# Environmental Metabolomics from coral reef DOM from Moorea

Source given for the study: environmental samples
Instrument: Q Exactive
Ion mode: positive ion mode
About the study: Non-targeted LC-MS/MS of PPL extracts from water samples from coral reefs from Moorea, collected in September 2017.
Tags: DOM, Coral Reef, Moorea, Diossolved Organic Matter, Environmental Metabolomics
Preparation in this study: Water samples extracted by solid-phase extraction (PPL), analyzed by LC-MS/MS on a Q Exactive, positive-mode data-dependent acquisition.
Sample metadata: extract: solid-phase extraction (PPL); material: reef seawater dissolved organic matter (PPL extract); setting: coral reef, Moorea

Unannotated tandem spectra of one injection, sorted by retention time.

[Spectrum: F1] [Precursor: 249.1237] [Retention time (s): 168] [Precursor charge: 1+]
          mz    intensity
    232.0971         1000
    158.0967          643
    214.0865          543
    172.0759          496
    144.0809          378
    231.1132          317
    168.0810          235
    249.1239          176
    188.0708          168
    196.0759          117
    130.0652           72
    154.0653           64
    186.0915           44
    160.0759           42
$$$$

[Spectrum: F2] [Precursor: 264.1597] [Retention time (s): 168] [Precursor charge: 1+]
          mz    intensity
    264.1597         1000
    246.9616          557
    120.0571          236
    246.1498           36
    190.1228           26
$$$$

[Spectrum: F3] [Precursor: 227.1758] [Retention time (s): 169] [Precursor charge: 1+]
          mz    intensity
    100.1120         1000
    227.1755          373
    209.1649          287
     83.0856           42
$$$$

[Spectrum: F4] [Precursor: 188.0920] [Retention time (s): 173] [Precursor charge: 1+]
          mz    intensity
    128.0707         1000
    146.0813          842
    114.0551          444
    156.0656          395
     86.0602          189
     96.0444          158
    188.0919           85
     82.0289           46
$$$$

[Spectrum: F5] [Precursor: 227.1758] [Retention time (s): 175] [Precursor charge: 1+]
          mz    intensity
    100.1122         1000
    227.1758          463
    209.1652          333
     83.0857           40
$$$$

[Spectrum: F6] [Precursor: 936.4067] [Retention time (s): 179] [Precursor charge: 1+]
          mz    intensity
    173.0924         1000
    128.0708          478
    138.0552          463
    316.1505          284
    262.1399          221
    302.1347          220
    144.0657          178
    168.0657          178
    733.3259          177
    239.1030          172
    186.0763          157
    405.1987          156
    301.1394          146
    276.1555          133
    126.0551          115
    204.0872           95
    199.1081           94
    116.0708           80
    548.2563           75
    329.1343           66
    244.1296           60
    213.1239           59
    284.1243           51
     84.0446           45
$$$$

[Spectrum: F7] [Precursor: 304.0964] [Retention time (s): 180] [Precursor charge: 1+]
          mz    intensity
    162.1028         1000
    222.1242          604
    286.0857          439
    224.1398          208
    304.0981          171
    134.0715          164
    135.0918          147
    121.0762           99
    137.1075           86
    147.0791           81
    163.1107           81
    194.0932           78
    226.0648           69
    167.0820           68
     85.0287           56
    258.0915           47
    173.1288           46
     86.0966           42
     99.0442           41
     84.0810           41
    164.1185           40
$$$$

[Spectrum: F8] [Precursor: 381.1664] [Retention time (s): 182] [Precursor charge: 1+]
          mz    intensity
    144.0810         1000
    381.1673          376
    156.0810          370
    243.1133          330
    244.0971          246
    202.0865          186
    170.0602          138
    258.1129          135
    276.1228          129
    184.0759          120
    161.1074          111
     86.0966          109
    363.1567          108
    364.1409          106
     84.0809          104
    130.0653           99
    216.1024           96
    346.1296           91
    261.1239           91
    294.1333           84
    129.1024           82
    160.0760           79
    174.0916           74
    183.0921           70
    363.1155           62
    345.1445           59
    136.0621           56
    168.0811           53
    182.0604           51
    110.0714           49
     84.0445           48
    219.1138           48
    212.0713           47
    268.0980           43
    240.1024           41
    285.1218           40
$$$$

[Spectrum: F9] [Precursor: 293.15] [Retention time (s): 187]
          mz    intensity
    293.1506         1000
    130.0865          185
    275.1392          117
    136.0759           75
    261.1237           69
    206.1051           67
     84.0810           45
     86.0966           41
    275.1052           31
    219.0783           31
    176.0708           30
    248.1280           29
    233.1307           29
    202.1078           28
    169.0979           28
    129.1022           26
    276.1235           26
    243.1468           24
    220.1210           22
    120.0810           22
    247.1476           22
    158.0603           21
    133.0323           18
     97.0649           17
     84.0446           17
    243.1141           16
    110.0717           16
    265.1564           15
    145.0499           14
    107.0858           13
    124.0757           13
    187.1115           12
    131.0857           12
    215.1190           11
    249.1606           11
    247.1096           11
$$$$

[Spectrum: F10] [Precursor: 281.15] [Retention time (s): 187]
          mz    intensity
    281.1501         1000
    263.1392          584
    189.1028          173
    120.0446          167
    120.0809          100
    249.1237           83
    235.1454           51
    203.1188           50
     86.0967           43
     84.0810           42
    231.1134           40
    264.1234           36
    221.1294           33
    134.0812           27
    129.1024           24
    146.0606           23
$$$$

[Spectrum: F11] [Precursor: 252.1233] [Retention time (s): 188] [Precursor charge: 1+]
          mz    intensity
    206.1177         1000
    146.0964          642
    192.1019          284
    252.1229          116
    119.0730           94
    135.0804           56
    120.0808           51
$$$$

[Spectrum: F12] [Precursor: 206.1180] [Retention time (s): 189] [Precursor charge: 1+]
          mz    intensity
    146.0966         1000
    206.1178          710
    119.0732          269
    135.0806          119
    105.0701           81
    188.1069           70
    129.0700           61
    146.0602           61
    118.0653           57
    100.0758           47
$$$$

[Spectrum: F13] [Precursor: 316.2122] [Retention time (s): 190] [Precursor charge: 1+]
          mz    intensity
    102.0915         1000
    123.1170          223
     84.0810           71
     81.0702           56
    128.1071           44
    115.0391           41
$$$$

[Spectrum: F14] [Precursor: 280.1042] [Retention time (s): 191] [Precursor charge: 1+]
          mz    intensity
    188.0569         1000
    280.1042          839
    220.0833          409
    136.0620          351
    148.0955          162
    206.0675          148
    248.0777          131
    113.0234          125
    147.0918          100
$$$$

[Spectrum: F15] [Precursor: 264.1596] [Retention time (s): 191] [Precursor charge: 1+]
          mz    intensity
    264.1601         1000
    100.0759          108
    105.0702           64
    190.1228           41
    220.1339           33
    246.1117           32
    246.1517           22
     84.0811           20
    116.0708           20
    232.1355           20
     86.0966           19
    150.0553           19
    120.0812           19
    104.0530           18
    204.1384           17
    140.0709           16
    119.0857           15
    176.1065           12
     84.0446           11
     98.0603           11
    121.0842           10
    110.0718           10
    204.1020           10
    232.0975           10
    142.0500            9
    218.1183            9
    105.0568            8
    214.1240            8
    132.0659            7
    117.0744            7
     86.0602            7
    129.1026            7
    172.0969            7
    190.0863            6
    113.0600            6
    162.0918            6
$$$$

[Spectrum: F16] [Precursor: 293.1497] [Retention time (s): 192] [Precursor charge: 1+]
          mz    intensity
    293.1514         1000
    130.0866          483
    136.0760          177
    169.0975          124
    275.1399          110
    206.1047           67
    261.1249           61
     84.0811           54
     86.0967           47
    120.0812           47
    129.1024           41
    245.0597           40
    213.0875           39
    214.0952           31
     83.0606           30
    110.0714           29
    155.0815           28
     84.0448           28
    143.0821           27
    158.0609           26
    147.0443           25
    146.0606           25
    233.1309           24
    169.0430           22
    276.1238           22
    249.1602           21
     91.0544           21
    275.1041           21
    247.1464           20
    248.1287           19
$$$$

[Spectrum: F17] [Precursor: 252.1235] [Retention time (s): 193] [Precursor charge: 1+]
          mz    intensity
    206.1180         1000
    146.0967          551
    192.1021          294
    252.1234          148
    110.0965           82
    119.0731           75
    120.0809           50
    135.0806           49
$$$$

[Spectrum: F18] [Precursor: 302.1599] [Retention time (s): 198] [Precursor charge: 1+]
          mz    intensity
     99.0442         1000
    124.0218          346
    302.1595          181
    243.0867           52
     86.0966           43
$$$$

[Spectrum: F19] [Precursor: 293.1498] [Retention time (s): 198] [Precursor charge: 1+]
          mz    intensity
    293.1513         1000
    130.0865          939
    136.0760          346
    275.1393          157
    261.1240           77
     84.0810           60
     86.0967           54
    102.0914           52
    202.1076           48
    147.0444           43
    233.1300           43
    248.1286           41
    193.1385           39
    276.1236           38
$$$$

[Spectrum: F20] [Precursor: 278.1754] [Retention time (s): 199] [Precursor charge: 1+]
          mz    intensity
    278.1752         1000
     99.0442          197
    104.0708           45
    260.1653           25
    120.0811           25
     86.0966           21
    260.1289           18
     84.0810           17
     86.0602           16
    196.0972           15
    129.1025           13
    200.1434           13
    219.0692           12
    119.0858           12
    246.1140           11
    218.1536           11
    110.0716           11
    218.1176            9
    204.1018            9
    204.1387            9
     84.0448            8
    233.1647            8
$$$$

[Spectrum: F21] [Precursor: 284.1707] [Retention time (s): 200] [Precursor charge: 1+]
          mz    intensity
    117.0547         1000
    267.1441          188
     89.0599          177
    133.0861          162
    161.0811           54
$$$$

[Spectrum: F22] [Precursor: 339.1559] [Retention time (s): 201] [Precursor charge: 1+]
          mz    intensity
    339.1558         1000
    307.1284          386
    321.1437          211
     84.0811          178
     86.0967          159
    289.1183          125
     84.0446           99
    129.1024           97
    261.1235           92
    322.1271           91
    279.1345           87
    136.0760           86
    120.0810           65
    280.8821           64
    196.0968           51
    304.1173           48
    321.1048           47
    278.1369           47
    307.0909           46
    303.1273           46
    116.0709           45
    110.0716           44
    201.0905           44
    275.1002           43
    124.0760           43
    130.0865           42
    215.1063           42
    247.1063           41
    275.1326           40
    179.0695           39
    294.1335           39
    173.0962           38
    276.1237           36
    321.1826           36
    159.0804           35
    257.1170           35
$$$$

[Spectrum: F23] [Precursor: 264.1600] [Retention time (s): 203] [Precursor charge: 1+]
          mz    intensity
    264.1600         1000
    100.0759          144
    105.0701           71
    137.0587           39
    190.1228           38
    220.1337           35
    246.1120           32
    246.1491           32
    165.1514           28
    232.1337           24
    120.0812           21
     84.0811           18
    116.0708           18
     86.0968           17
    124.1123           17
    232.0968           14
    204.1024           12
    216.0258           11
    121.0844           11
    119.0858           10
    204.1391            9
    176.1069            9
    117.0749            8
     86.0604            8
    121.1013            8
    218.1194            8
     98.0966            8
    129.1026            8
    236.1289            7
    133.0649            7
    190.0868            7
    165.0778            7
    206.1184            7
    136.1124            7
     91.0545            6
    110.0716            6
$$$$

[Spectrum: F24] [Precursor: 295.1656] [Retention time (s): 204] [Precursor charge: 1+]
          mz    intensity
    295.1667         1000
    277.1545          135
    124.0760           89
    235.1448           82
    263.1395           74
     86.0967           54
    277.1180           49
     84.0810           44
    245.1286           42
    200.1072           37
    263.1034           35
    183.0208           25
    129.1024           25
    232.1331           23
    134.0603           22
    110.0715           22
    237.1320           21
    120.0811           21
     91.0545           20
    107.0492           19
    155.0255           19
     84.0448           18
    234.1122           18
    278.1029           17
    151.0760           17
    148.0761           17
    189.0896           16
    235.1114           15
    128.0790           15
    176.0708           15
    136.0619           15
    190.1230           14
    217.1341           14
    110.0603           14
    249.1602           14
     86.0602           14
$$$$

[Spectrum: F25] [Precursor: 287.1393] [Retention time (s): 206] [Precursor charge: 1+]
          mz    intensity
    255.1132         1000
    287.1393          955
    158.0604          548
    110.0603          376
     86.0967          118
     82.0654          108
    201.1124          100
     84.0811           85
    251.0919           81
    227.1196           74
    269.1013           72
    245.1497           67
    237.1027           59
    142.0867           58
    129.1023           50
    213.1236           46
    269.1284           41
$$$$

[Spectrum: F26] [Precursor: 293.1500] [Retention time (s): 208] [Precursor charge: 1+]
          mz    intensity
    293.1508         1000
    275.1394          254
    261.1238          187
    247.1452           55
     86.0967           52
    233.1303           51
    243.1133           43
     84.0811           43
    120.0811           33
    248.1284           29
    129.1027           27
    249.1606           26
    276.1248           25
    146.0813           25
    215.1209           24
    201.1026           22
    152.0712           18
    229.1558           18
    136.0761           17
    219.1156           16
    128.0407           16
    216.1027           15
    177.1031           14
    127.0406           14
    142.0868           14
     84.0447           14
    275.1045           14
    257.1306           13
    105.0702           13
    110.0714           13
    231.1501           13
    125.0597           12
    188.0947           12
     85.0287           12
    145.1013           12
    110.0603           12
$$$$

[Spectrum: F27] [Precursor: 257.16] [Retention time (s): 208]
          mz    intensity
    257.1573         1000
    197.1362          406
    141.0371          115
    101.0421           64
     87.0265           50
    211.1519           46
    159.0479           42
    239.1470           36
     97.0109           31
    113.0421           26
     86.0967           21
    195.1208           20
     99.0264           18
    121.1014           18
    127.0579           17
     95.0857           17
    163.1485           17
$$$$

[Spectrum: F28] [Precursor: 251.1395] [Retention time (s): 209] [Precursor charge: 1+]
          mz    intensity
    105.0701         1000
    122.0967          589
    234.1130          541
    120.0811          293
    121.0763          275
     84.0447          171
    205.1354           96
    219.1147           95
     86.0966           89
    130.0503           74
     84.0811           62
    233.1330           61
    135.0924           53
    191.1207           52
    123.0806           49
$$$$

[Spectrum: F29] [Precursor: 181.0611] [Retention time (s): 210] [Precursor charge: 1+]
          mz    intensity
    140.0344         1000
    167.0453          393
    181.0610          323
    121.0649           72
$$$$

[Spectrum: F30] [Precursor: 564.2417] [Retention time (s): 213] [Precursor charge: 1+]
          mz    intensity
    138.0553         1000
    204.0872          490
    126.0552          390
    168.0658          379
    186.0765          294
    144.0658          208
    176.0922          124
     84.0447          103
     86.0966           64
     84.0810           61
     98.0602           61
    361.1610           61
    129.1024           54
     96.0444           52
    116.0707           50
$$$$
